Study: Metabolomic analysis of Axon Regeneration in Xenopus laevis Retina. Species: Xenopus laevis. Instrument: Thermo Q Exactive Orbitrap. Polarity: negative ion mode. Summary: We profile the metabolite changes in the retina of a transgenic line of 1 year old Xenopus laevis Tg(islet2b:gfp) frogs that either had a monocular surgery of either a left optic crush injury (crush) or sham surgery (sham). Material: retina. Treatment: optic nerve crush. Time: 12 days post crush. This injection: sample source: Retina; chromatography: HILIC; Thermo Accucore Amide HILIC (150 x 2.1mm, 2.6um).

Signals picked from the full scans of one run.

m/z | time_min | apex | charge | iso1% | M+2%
135.9700 | 2.09 | 3.2e4 | - | - | -
105.9593 | 2.09 | 3.1e4 | - | - | -
311.6978 | 2.09 | 3.1e4 | - | - | -
172.8671 | 2.09 | 2.7e4 | - | - | -
78.9176 | 2.09 | 2.7e4 | - | - | -
102.9557 | 2.09 | 2.3e4 | - | - | -
172.0833 | 2.09 | 2.0e4 | - | - | -
135.0037 | 2.09 | 1.8e4 | - | - | -
210.8836 | 2.09 | 1.7e4 | - | - | -
231.9315 | 2.09 | 1.7e4 | - | - | -
287.0781 | 2.09 | 1.7e4 | - | - | -
594.3224 | 2.09 | 1.7e4 | 1 | 32 | -
315.6938 | 2.09 | 1.6e4 | - | - | -
144.8927 | 2.09 | 1.5e4 | - | - | -
351.9109 | 2.09 | 1.5e4 | - | - | -
349.9130 | 2.09 | 1.2e4 | - | - | -
169.8488 | 2.09 | 1.2e4 | - | - | -
238.8582 | 2.09 | 1.1e4 | - | - | -
247.7494 | 2.09 | 1.1e4 | - | - | -
309.6998 | 2.09 | 1.1e4 | - | - | -
235.8054 | 2.09 | 1.1e4 | - | - | -
119.9459 | 2.09 | 1.1e4 | - | - | -
263.1151 | 2.09 | 1.1e4 | - | - | -
127.8962 | 2.09 | 1.0e4 | - | - | -
290.7547 | 2.09 | 9.9e3 | - | - | -
100.9038 | 2.09 | 9.2e3 | - | - | -
250.7389 | 2.09 | 8.5e3 | - | - | -
264.7644 | 2.09 | 8.5e3 | - | - | -
358.6791 | 2.09 | 7.8e3 | - | - | -
104.9527 | 2.09 | 7.5e3 | - | - | -
236.0806 | 2.09 | 7.5e3 | - | - | -
356.6809 | 2.09 | 7.4e3 | - | - | -
240.8553 | 2.09 | 7.3e3 | - | - | -
215.8682 | 2.09 | 7.3e3 | - | - | -
292.7529 | 2.09 | 7.3e3 | - | - | -
353.9086 | 2.09 | 7.3e3 | - | - | -
288.7566 | 2.09 | 6.4e3 | - | - | -
92.9268 | 2.09 | 6.0e3 | - | - | -
439.6844 | 2.09 | 5.6e3 | - | - | -
382.1636 | 2.09 | 5.4e3 | - | - | -
194.9238 | 2.09 | 5.3e3 | - | - | -
278.7115 | 2.09 | 5.2e3 | - | - | -
202.7957 | 2.09 | 5.1e3 | - | - | -
306.9667 | 2.09 | 4.9e3 | - | - | -
268.7771 | 2.09 | 4.4e3 | - | - | -
277.8213 | 2.09 | 4.3e3 | - | - | -
172.0636 | 2.09 | 4.3e3 | - | - | -
266.7795 | 2.09 | 4.1e3 | - | - | -
102.9008 | 2.09 | 4.1e3 | - | - | -
75.0075 | 2.09 | 3.8e3 | - | - | -
266.7618 | 2.09 | 3.7e3 | - | - | -
299.7204 | 2.09 | 3.5e3 | - | - | -
220.0983 | 2.09 | 3.4e3 | - | - | -
87.7181 | 2.09 | 3.1e3 | - | - | -
249.9421 | 2.09 | 3.0e3 | - | - | -
175.9804 | 2.09 | 2.8e3 | - | - | -
289.7030 | 2.10 | 1.9e4 | - | - | -
138.8592 | 2.12 | 6.1e4 | - | - | -
285.7079 | 2.12 | 5.6e4 | - | - | -
287.7055 | 2.12 | 5.4e4 | - | - | -
123.9010 | 2.12 | 5.3e4 | - | - | -
252.0143 | 2.12 | 4.9e4 | - | - | -
254.0122 | 2.12 | 4.1e4 | 1 | 13 | -
283.7099 | 2.12 | 2.8e4 | - | - | -
237.7650 | 2.12 | 2.5e4 | - | - | -
203.8193 | 2.12 | 2.3e4 | - | - | -
172.0840 | 2.12 | 1.9e4 | - | - | -
222.8111 | 2.12 | 1.5e4 | - | - | -
197.8025 | 2.12 | 1.3e4 | - | - | -
262.7668 | 2.12 | 7.7e3 | - | - | -
301.7695 | 2.12 | 7.0e3 | - | - | -
251.7868 | 2.12 | 6.0e3 | - | - | -
115.0025 | 2.12 | 4.9e3 | - | - | -
329.6576 | 2.12 | 4.4e3 | - | - | -
252.7367 | 2.12 | 3.8e3 | - | - | -
274.7160 | 2.12 | 3.6e3 | - | - | -
299.7718 | 2.12 | 3.6e3 | - | - | -
291.7001 | 2.12 | 3.5e3 | - | - | -
303.7668 | 2.12 | 3.5e3 | - | - | -
228.0512 | 2.12 | 3.4e3 | - | - | -
231.8180 | 2.12 | 3.3e3 | - | - | -
142.8957 | 2.14 | 4.2e4 | - | - | -
159.8680 | 2.14 | 3.8e4 | - | - | -
194.9881 | 2.14 | 3.0e4 | - | - | -
270.7514 | 2.14 | 9.8e3 | - | - | -
165.9022 | 2.14 | 8.2e3 | - | - | -
187.8937 | 2.14 | 7.3e3 | - | - | -
186.8455 | 2.14 | 7.3e3 | - | - | -
139.8960 | 2.14 | 5.4e3 | - | - | -
233.8272 | 2.14 | 5.3e3 | - | - | -
197.9225 | 2.14 | 3.9e3 | - | - | -
144.8534 | 2.14 | 3.7e3 | - | - | -
331.6554 | 2.14 | 3.6e3 | - | - | -
249.7892 | 2.14 | 2.9e3 | - | - | -
90.9950 | 2.16 | 3.6e3 | - | - | -
171.8311 | 2.16 | 3.0e3 | - | - | -
107.9927 | 2.19 | 5.3e4 | - | - | -
91.0040 | 2.19 | 3.5e4 | - | - | -
84.9499 | 2.19 | 2.4e4 | - | - | -
129.9748 | 2.19 | 1.7e4 | - | - | -
316.9482 | 2.19 | 1.4e4 | - | - | -
195.8152 | 2.19 | 6.5e3 | - | - | -
174.0877 | 2.19 | 4.3e3 | - | - | -
789.4650 | 2.19 | 4.1e3 | - | - | -
179.8406 | 2.19 | 2.9e3 | - | - | -
262.9761 | 2.21 | 1.9e4 | - | - | -
201.1222 | 2.21 | 9.9e3 | - | - | -
100.9027 | 2.21 | 6.0e3 | - | - | -
308.9981 | 2.21 | 4.6e3 | - | - | -
230.9860 | 2.21 | 3.2e3 | - | - | -
179.8632 | 2.26 | 3.8e3 | - | - | -
201.8211 | 2.28 | 6.3e4 | - | - | -
206.7889 | 2.28 | 5.7e4 | - | - | -
164.0040 | 2.28 | 5.2e4 | - | - | -
159.8686 | 2.28 | 5.2e4 | - | - | -
204.7911 | 2.28 | 5.2e4 | - | - | -
198.8079 | 2.28 | 5.1e4 | - | - | -
180.9724 | 2.28 | 4.9e4 | - | - | -
142.8957 | 2.28 | 4.5e4 | - | - | -
180.8990 | 2.28 | 4.3e4 | - | - | -
189.9311 | 2.28 | 4.2e4 | - | - | -
170.8701 | 2.28 | 3.8e4 | - | - | -
135.9700 | 2.28 | 3.8e4 | - | - | -
208.7862 | 2.28 | 3.6e4 | - | - | -
314.1125 | 2.28 | 3.6e4 | - | - | -
158.8459 | 2.28 | 3.6e4 | - | - | -
248.9605 | 2.28 | 3.6e4 | - | - | -
126.9213 | 2.28 | 3.0e4 | - | - | -
146.9377 | 2.28 | 2.7e4 | - | - | -
214.8796 | 2.28 | 2.4e4 | - | - | -
231.9315 | 2.28 | 2.3e4 | - | - | -
172.8671 | 2.28 | 2.3e4 | - | - | -
166.8324 | 2.28 | 2.2e4 | - | - | -
191.8546 | 2.28 | 1.8e4 | - | - | -
156.0558 | 2.28 | 1.8e4 | - | - | -
316.9481 | 2.28 | 1.7e4 | - | - | -
182.8961 | 2.28 | 1.6e4 | - | - | -
233.8083 | 2.28 | 1.6e4 | - | - | -
231.8104 | 2.28 | 1.6e4 | - | - | -
197.8025 | 2.28 | 1.6e4 | - | - | -
834.5094 | 2.28 | 1.3e4 | 1 | 60 | -
117.0182 | 2.28 | 9.5e3 | - | - | -
196.9465 | 2.28 | 9.4e3 | - | - | -
141.8671 | 2.28 | 9.3e3 | - | - | -
167.8508 | 2.28 | 9.3e3 | - | - | -
108.9345 | 2.28 | 8.8e3 | - | - | -
258.9161 | 2.28 | 8.8e3 | - | - | -
384.9358 | 2.28 | 8.7e3 | - | - | -
126.9040 | 2.28 | 8.4e3 | - | - | -
188.9326 | 2.28 | 8.4e3 | - | - | -
311.1689 | 2.28 | 8.2e3 | - | - | -
210.7832 | 2.28 | 8.2e3 | - | - | -
188.8435 | 2.28 | 6.7e3 | - | - | -
158.9777 | 2.28 | 6.5e3 | - | - | -
245.9474 | 2.28 | 6.2e3 | - | - | -
253.0176 | 2.28 | 4.9e3 | - | - | -
171.8469 | 2.28 | 4.7e3 | - | - | -
203.8175 | 2.28 | 4.3e3 | - | - | -
161.8750 | 2.28 | 3.4e3 | - | - | -
256.8218 | 2.28 | 3.4e3 | - | - | -
255.8222 | 2.30 | 5.5e4 | - | - | -
257.8193 | 2.30 | 5.1e4 | - | - | -
132.8694 | 2.30 | 8.2e3 | - | - | -
309.9585 | 2.30 | 7.5e3 | - | - | -
156.9957 | 2.30 | 6.0e3 | - | - | -
148.9054 | 2.30 | 3.8e3 | - | - | -
201.8212 | 2.31 | 4.5e4 | - | - | -
208.9875 | 2.31 | 1.0e4 | - | - | -
789.4843 | 2.31 | 5.7e3 | - | - | -
91.8757 | 2.31 | 3.7e3 | - | - | -
237.7953 | 2.31 | 3.7e3 | - | - | -
87.7210 | 2.31 | 3.6e3 | - | - | -
87.7219 | 2.31 | 3.0e3 | - | - | -
87.7230 | 2.31 | 2.8e3 | - | - | -
172.0903 | 2.33 | 1.6e4 | - | - | -
249.0993 | 2.33 | 7.2e3 | - | - | -
146.8909 | 2.33 | 6.6e3 | - | - | -
160.8382 | 2.33 | 6.2e3 | - | - | -
231.8291 | 2.33 | 5.9e3 | - | - | -
158.8700 | 2.33 | 5.7e3 | - | - | -
180.8757 | 2.33 | 5.6e3 | - | - | -
337.0814 | 2.33 | 5.2e3 | - | - | -
789.4501 | 2.33 | 3.6e3 | - | - | -
87.7181 | 2.33 | 3.3e3 | - | - | -
529.6424 | 2.33 | 3.3e3 | - | - | -
145.0497 | 2.33 | 3.2e3 | - | - | -
173.0844 | 2.35 | 5.2e4 | - | - | -
125.8992 | 2.35 | 3.3e4 | - | - | -
178.9766 | 2.35 | 3.3e4 | - | - | -
172.0833 | 2.35 | 2.9e4 | - | - | -
180.8779 | 2.35 | 2.5e4 | - | - | -
172.0841 | 2.35 | 2.4e4 | - | - | -
138.0046 | 2.35 | 2.0e4 | - | - | -
307.9609 | 2.35 | 1.8e4 | - | - | -
114.0163 | 2.35 | 1.8e4 | - | - | -
156.0558 | 2.35 | 1.8e4 | - | - | -
215.1380 | 2.35 | 1.6e4 | - | - | -
345.1836 | 2.35 | 1.5e4 | - | - | -
172.0922 | 2.35 | 1.1e4 | - | - | -
121.9120 | 2.35 | 1.0e4 | - | - | -
